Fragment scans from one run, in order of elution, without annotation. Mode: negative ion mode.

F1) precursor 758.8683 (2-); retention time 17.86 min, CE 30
**over 33%** 248.9605; 112.9855; 316.9479; 384.9349
**8 to 33%** 180.9729; 173.4863; 452.9230; 520.9112

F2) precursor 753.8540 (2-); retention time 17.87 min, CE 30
**over 33%** 248.9605; 112.9855; 306.9190; 374.9065; 316.9475; 238.9327
**8 to 33%** 180.9727; 384.9348; 173.4919; 510.8824; 442.8942; 173.4829; 102.9563; 452.9221; 578.8663; 408.1823; 350.0923; 741.3597; 1489.8093; 594.0731; 450.4572; 290.2574; 178.0897; 474.7980; 296.6633; 816.3689; 169.7336; 238.9086; 200.1736; 128.2679; 195.6913; 77.9765

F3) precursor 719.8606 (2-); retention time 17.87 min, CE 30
**over 33%** 112.9855; 248.9604; 173.4893; 306.9196; 238.9318; 316.9478; 180.9727
**8 to 33%** 374.9060; 102.9565; 442.8929; 384.9343; 510.8809; 79.8719; 270.5025; 136.7557; 1096.7540; 1117.8647; 179.6827; 521.1735; 154.9766; 135.5985; 172.5796; 176.9384; 626.2318; 238.9441; 575.5813; 287.0558; 107.5980; 301.5392; 206.2224; 114.9184; 120.5844; 307.5698
**up to 8%** 94.1375; 109.9339

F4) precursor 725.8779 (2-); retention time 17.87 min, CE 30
**over 33%** 248.9605; 112.9855; 316.9481; 249.9641
**8 to 33%** 317.9513; 180.9729; 384.9354; 173.4838; 385.9390; 181.9763; 173.4936; 113.9888
**up to 8%** 452.9217

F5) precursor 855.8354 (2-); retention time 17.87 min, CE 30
**over 33%** 173.4904; 112.9855; 248.9604; 316.9485
**8 to 33%** 306.9186; 180.9726; 374.9068; 442.8936; 969.8212; 407.0770; 238.9313; 1116.8370; 1671.4882; 1274.8375; 1059.9489; 998.6127; 107.4662; 300.1990; 224.9073; 151.3844; 233.5532; 225.5493; 212.0071

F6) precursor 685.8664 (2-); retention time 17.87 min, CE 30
**over 33%** 112.9854; 248.9605; 173.4835; 306.9185; 238.9319; 173.4932; 316.9477
**8 to 33%** 180.9727; 374.9064; 102.9566; 384.9354; 510.8817; 684.3611; 1029.5405
**up to 8%** 124.3158; 866.8119; 864.7689; 179.8760; 131.0863; 514.2396; 518.2798; 720.8931; 179.5117; 95.4755; 315.5415; 84.0556

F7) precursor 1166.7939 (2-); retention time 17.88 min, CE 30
**over 33%** 173.4870; 112.9855
**8 to 33%** 248.9606; 1696.7427; 1452.4468; 838.1086; 406.6375; 406.5270; 1971.0300; 586.7318; 1531.8879; 744.7283; 212.3569; 283.8231; 248.3383; 298.2102; 137.6298

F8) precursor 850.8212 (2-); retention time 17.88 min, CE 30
**over 33%** 306.9190; 238.9317; 173.4870; 374.9062; 248.9603
**8 to 33%** 316.9482; 442.8949; 112.9852; 102.9567; 1696.7667; 180.9725; 773.7332; 372.1942; 131.9542; 221.5943; 407.7002; 646.1161; 599.6989; 1537.4396; 289.3360; 83.7862; 140.9102
**up to 8%** 354.9748; 384.9358; 175.0704; 79.8338; 77.9898

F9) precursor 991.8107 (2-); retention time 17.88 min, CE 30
**over 33%** 148.8309; 112.9853; 148.8402; 248.9600; 173.4844; 148.8221; 148.8488
**8 to 33%** 148.8131; 148.8570; 184.6392; 1158.2108; 148.8056; 614.5640; 148.8658; 148.7811; 175.3684; 316.7097; 684.8752; 316.9481; 153.7116; 468.6212; 276.8677; 178.8346

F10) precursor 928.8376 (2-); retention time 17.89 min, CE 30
**over 33%** 248.9604; 316.9478; 384.9354; 112.9855
**8 to 33%** 173.4889; 452.9234; 180.9731; 520.9091
**up to 8%** 588.8968

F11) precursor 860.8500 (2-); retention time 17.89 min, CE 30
**over 33%** 248.9605; 316.9478; 112.9855; 384.9353
**8 to 33%** 180.9730; 452.9226; 173.4882
**up to 8%** 520.9106

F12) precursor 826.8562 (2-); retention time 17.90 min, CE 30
**over 33%** 112.9855; 248.9603; 316.9478; 384.9354; 180.9730
**8 to 33%** 452.9230; 173.4900; 279.2335; 520.9114; 588.8978
**up to 8%** 407.9382; 1499.8646; 224.2379; 1119.8496; 158.9669; 623.7424; 718.6022; 188.2358; 339.7540; 118.5756

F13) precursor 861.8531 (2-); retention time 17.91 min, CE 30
**over 33%** 248.9605; 112.9854; 316.9482; 173.4909; 384.9355
**8 to 33%** 180.9729; 249.9635; 317.9515; 520.9103; 453.9272; 452.9238; 173.4816; 385.9400
**up to 8%** 205.8619; 598.1203; 1312.6949; 151.5406; 262.5205; 386.9428; 110.4558; 210.5197; 298.7862; 85.2285; 283.6866

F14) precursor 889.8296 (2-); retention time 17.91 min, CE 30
**over 33%** 173.4877; 112.9855; 248.9602; 316.9477
**8 to 33%** 1696.6251; 1058.8491; 238.9316; 452.9255; 306.9193; 1575.6334; 390.8674; 1089.0598; 196.6657; 506.5149; 136.7799; 407.0869; 76.5605; 164.2068; 123.2339; 126.0947; 454.7117; 133.5347; 420.9257

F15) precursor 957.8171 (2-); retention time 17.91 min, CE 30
**over 33%** 148.8308; 248.9600; 112.9852; 148.8403; 316.9474; 173.4850; 148.8224; 148.8486; 148.8130
**8 to 33%** 148.8051; 180.9726; 1006.2673; 1775.9062; 141.6740; 1124.4301; 83.2714; 103.8142; 453.1604; 1421.2992; 268.1143; 277.0869; 278.3845; 148.8578; 721.0239; 652.8604; 79.1010; 98.9558; 120.7025; 323.1032; 166.3830; 204.0508; 146.2157; 88.9416; 217.8655; 88.1481; 105.1135

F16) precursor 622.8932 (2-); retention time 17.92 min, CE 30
**over 33%** 248.9605; 112.9855; 316.9479; 180.9729
**8 to 33%** 384.9354; 173.4914
**up to 8%** 452.9236

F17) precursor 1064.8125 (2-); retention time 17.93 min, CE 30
**over 33%** 248.9604; 316.9482; 112.9855; 173.4837; 384.9358; 452.9243; 173.4934
**8 to 33%** 180.9735; 520.9111; 1036.6791; 496.6071; 1929.2142; 564.9093; 95.7065; 101.0542; 1171.8022; 139.7617; 88.4218; 943.8716; 373.9825; 95.5200; 98.0133; 109.1111; 80.4902; 130.3267; 291.0975; 95.9494; 291.9766; 310.8118

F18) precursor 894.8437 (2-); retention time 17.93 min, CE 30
**over 33%** 112.9855; 248.9604; 173.4870; 316.9482
**8 to 33%** 384.9348; 452.9204; 180.9730; 520.9130
**up to 8%** 588.8979; 669.8929; 976.6553; 191.0688; 514.6556; 873.1339; 1387.4575; 593.5037; 195.6172; 745.6595; 613.3642; 164.9930; 107.2842; 452.8892; 361.3041

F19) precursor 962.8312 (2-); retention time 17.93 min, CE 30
**over 33%** 248.9606; 112.9855; 173.4878; 316.9475; 180.9726
**8 to 33%** 384.9351; 452.9229; 520.9094; 1678.0812; 186.2409; 1580.9188; 114.0341; 588.8989; 411.4652; 307.6482; 235.4712; 753.5215; 756.7653; 864.4977; 135.4088; 143.8896; 136.2621; 89.2797
**up to 8%** 773.2797; 76.4636; 120.0866; 111.5113; 88.4000; 112.8590; 102.0098; 119.5016

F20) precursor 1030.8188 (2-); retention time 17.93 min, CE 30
**over 33%** 112.9856; 248.9605; 173.4853; 316.9487
**8 to 33%** 180.9726; 452.9229; 1402.2502; 520.9098; 384.9338; 1174.5378; 863.1213; 141.5509; 677.3513; 889.8477; 85.9589; 162.7529; 90.2870; 122.4634; 112.3757; 446.3496; 242.3482; 107.0945; 124.8580; 211.2700

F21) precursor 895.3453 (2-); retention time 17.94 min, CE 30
**over 33%** 112.9855; 248.9606; 316.9479; 173.4893
**8 to 33%** 384.9354; 180.9730; 452.9235; 520.9098; 588.8979
**up to 8%** 1751.8359; 1572.8479; 1354.5050; 1236.8179; 406.5258; 1473.9465; 238.5424; 1388.2056

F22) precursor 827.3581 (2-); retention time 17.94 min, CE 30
**over 33%** 112.9854; 248.9605; 316.9476; 384.9356
**8 to 33%** 180.9730; 452.9229; 520.9086; 148.8331
**up to 8%** 173.4859; 588.9008; 148.8420; 148.8242; 148.8502; 148.8160

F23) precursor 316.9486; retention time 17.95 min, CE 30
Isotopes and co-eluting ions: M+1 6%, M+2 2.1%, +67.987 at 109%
**over 33%** 112.9850

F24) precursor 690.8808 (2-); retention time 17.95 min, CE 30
**over 33%** 248.9605; 112.9854; 316.9477
**8 to 33%** 384.9354; 180.9729; 173.4892; 452.9225
**up to 8%** 418.8300; 520.9095

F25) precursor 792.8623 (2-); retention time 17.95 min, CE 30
**over 33%** 248.9604; 316.9478; 112.9854
**8 to 33%** 384.9352; 180.9729; 452.9225

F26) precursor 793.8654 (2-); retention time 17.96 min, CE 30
**over 33%** 248.9605; 112.9855; 316.9479; 173.4845; 249.9641
**8 to 33%** 317.9517; 384.9348; 180.9728; 452.9232; 173.4941; 113.9885; 385.9380
**up to 8%** 453.9232; 181.9759; 588.8945; 1239.9253; 811.1090; 423.3087; 346.4286; 215.0904; 435.0445; 406.8007; 593.1497; 663.6975; 786.4023; 376.5343; 155.3626; 136.3938; 199.9608; 272.3360; 623.1853; 817.9509; 99.7063; 85.5445; 208.8464

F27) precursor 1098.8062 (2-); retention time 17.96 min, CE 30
**over 33%** 248.9608; 112.9855; 173.4858; 316.9478; 180.9728
**8 to 33%** 90.0829; 409.0644; 1268.9175; 448.0055; 172.5690; 643.7887; 200.4599; 224.5583; 531.1055; 75.0596; 88.6137

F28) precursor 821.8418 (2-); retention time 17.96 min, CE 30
**over 33%** 112.9856; 248.9609; 173.4901; 316.9474; 238.9316; 306.9189
**8 to 33%** 374.9063; 442.8945; 409.5655; 180.9726; 981.1840; 102.9566; 1315.2502; 1398.4802; 484.9218; 1196.0077; 439.0887; 578.8704; 75.6195; 452.9219; 177.6727; 439.6479; 184.1951; 212.5177; 134.3492

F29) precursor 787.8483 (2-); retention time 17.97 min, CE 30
**over 33%** 173.4864; 112.9856; 248.9606; 306.9193; 316.9480; 238.9312
**8 to 33%** 384.9371; 180.9731; 578.8702; 1381.2087; 374.9072; 102.9565; 321.0756; 565.2628; 147.7445; 1469.5015; 445.6992; 1225.7423; 603.5615; 758.0949; 442.8935; 141.4632; 478.3510; 111.8811; 525.3369; 152.3767; 197.8974; 85.7239; 79.2933; 89.2664

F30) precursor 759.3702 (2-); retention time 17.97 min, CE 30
**over 33%** 248.9604; 112.9854; 316.9480; 384.9356
**8 to 33%** 180.9730; 173.4869; 452.9235; 520.9114

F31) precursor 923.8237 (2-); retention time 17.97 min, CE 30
**over 33%** 148.8321; 112.9853; 316.9477; 148.8414; 248.9605; 173.4841; 148.8233; 148.8502; 148.8140
**8 to 33%** 180.9729; 148.8056; 1054.0897; 331.6281; 897.9911; 426.8985; 119.9937; 255.7116; 171.2592; 1808.2487; 139.6120; 163.4875; 148.7883; 491.2929; 417.7403; 185.9792; 148.8586; 91.4959; 78.2006; 77.8318

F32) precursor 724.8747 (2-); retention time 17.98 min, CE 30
**over 33%** 248.9605; 316.9478; 112.9855
**8 to 33%** 180.9730; 384.9352
**up to 8%** 452.9232

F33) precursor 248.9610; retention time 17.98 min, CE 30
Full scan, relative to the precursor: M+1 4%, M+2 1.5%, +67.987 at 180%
**over 33%** 112.9854

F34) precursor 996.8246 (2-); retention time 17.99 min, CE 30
**over 33%** 316.9478; 248.9605; 384.9352; 112.9853
**8 to 33%** 173.4857; 452.9231; 180.9729; 520.9095
**up to 8%** 656.8805; 588.8979; 527.8834; 1549.8051; 1072.4835; 411.0337; 78.1896; 314.0513; 439.4610; 624.1710; 374.4970; 151.4769; 84.1209; 551.5533; 76.0916; 191.0325; 262.6028; 221.8129; 95.4177; 90.7864; 183.2150; 108.3853; 128.2841; 86.1889

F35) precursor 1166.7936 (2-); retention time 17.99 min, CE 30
**over 33%** 112.9852; 173.4838; 248.9606; 173.4932; 316.9482
**8 to 33%** 408.2413; 1186.7827; 1449.8062; 558.5621; 408.2138; 1381.4590; 276.9933; 85.7236; 857.7587; 325.8045; 99.7211; 194.7979; 158.2944

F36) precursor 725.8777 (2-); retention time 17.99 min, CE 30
**over 33%** 248.9605; 112.9854; 316.9479; 249.9642
**8 to 33%** 180.9729; 317.9513; 173.4921; 384.9358; 173.4825; 385.9388; 113.9888
**up to 8%** 181.9759; 250.9643; 571.9453; 635.1118; 453.9237; 185.9208

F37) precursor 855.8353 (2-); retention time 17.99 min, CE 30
**over 33%** 173.4889; 112.9856; 248.9603
**8 to 33%** 180.9728; 442.8944; 306.9190; 238.9319; 1081.7998; 316.9496; 239.7696; 510.8820; 124.9161; 504.6432; 382.1769; 1402.1161; 427.3288; 113.2763; 1266.5715; 1421.9385; 504.5999; 1513.5768; 171.8287; 77.8139

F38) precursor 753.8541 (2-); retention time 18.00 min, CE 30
**over 33%** 248.9605; 112.9856; 173.4906; 316.9478; 306.9188; 238.9317; 374.9070
**8 to 33%** 102.9564; 180.9724; 406.9255; 442.8929; 384.9335; 406.9571; 510.8822; 111.0622; 388.8726; 406.8911; 867.3615; 302.7699; 399.6197; 319.8178; 152.5137; 340.1940; 206.6189; 131.4100; 165.0265

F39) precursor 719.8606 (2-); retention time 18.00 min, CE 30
**over 33%** 173.4883; 112.9854; 248.9597; 306.9202
**8 to 33%** 316.9487; 374.9074; 238.9325; 384.9368; 180.9732; 102.9567; 405.8032; 1434.8901; 1120.3652; 892.4937; 223.6199; 405.6815; 411.3916; 469.9883; 746.0094; 669.8138; 501.0036
**up to 8%** 128.2905; 510.8867; 181.9850; 270.2659; 151.2060; 89.0776; 128.6312; 124.0714

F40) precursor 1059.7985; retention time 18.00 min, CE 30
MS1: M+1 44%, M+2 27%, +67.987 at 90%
**over 33%** 112.9853; 248.9607
**8 to 33%** 685.2688; 154.9339; 316.9482; 397.6862; 110.1229; 553.2674; 349.2743; 512.3098

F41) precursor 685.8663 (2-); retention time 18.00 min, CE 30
**over 33%** 112.9855; 173.4860; 248.9604; 238.9321; 306.9197; 316.9479
**8 to 33%** 374.9069; 180.9725; 384.9365; 102.9564; 1246.3376; 636.6024; 972.4052; 390.8864; 354.0828; 188.8558; 473.1880; 257.1124; 78.6413; 141.4563; 115.9739; 98.2458; 257.9512; 135.6713; 173.9064; 89.1652; 150.8026; 95.9852

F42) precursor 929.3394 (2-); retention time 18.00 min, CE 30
**over 33%** 248.9605; 316.9479; 112.9855; 384.9354
**8 to 33%** 180.9728; 173.4887; 452.9234; 520.9097
**up to 8%** 588.8958

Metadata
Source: Helicoverpa armigera
MS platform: Thermo Fusion Tribrid Orbitrap
Preparation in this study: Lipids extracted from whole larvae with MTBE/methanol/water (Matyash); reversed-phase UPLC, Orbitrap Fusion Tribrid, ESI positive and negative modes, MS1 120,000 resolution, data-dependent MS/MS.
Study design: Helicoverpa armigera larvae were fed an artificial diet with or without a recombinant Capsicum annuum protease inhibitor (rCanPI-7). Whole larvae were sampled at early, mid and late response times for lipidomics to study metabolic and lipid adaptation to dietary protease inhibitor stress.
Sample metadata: medium: artificial diet; treatment: artificial diet (control); method: negative mode; material: whole larvae; time: late response (48 h)
Study: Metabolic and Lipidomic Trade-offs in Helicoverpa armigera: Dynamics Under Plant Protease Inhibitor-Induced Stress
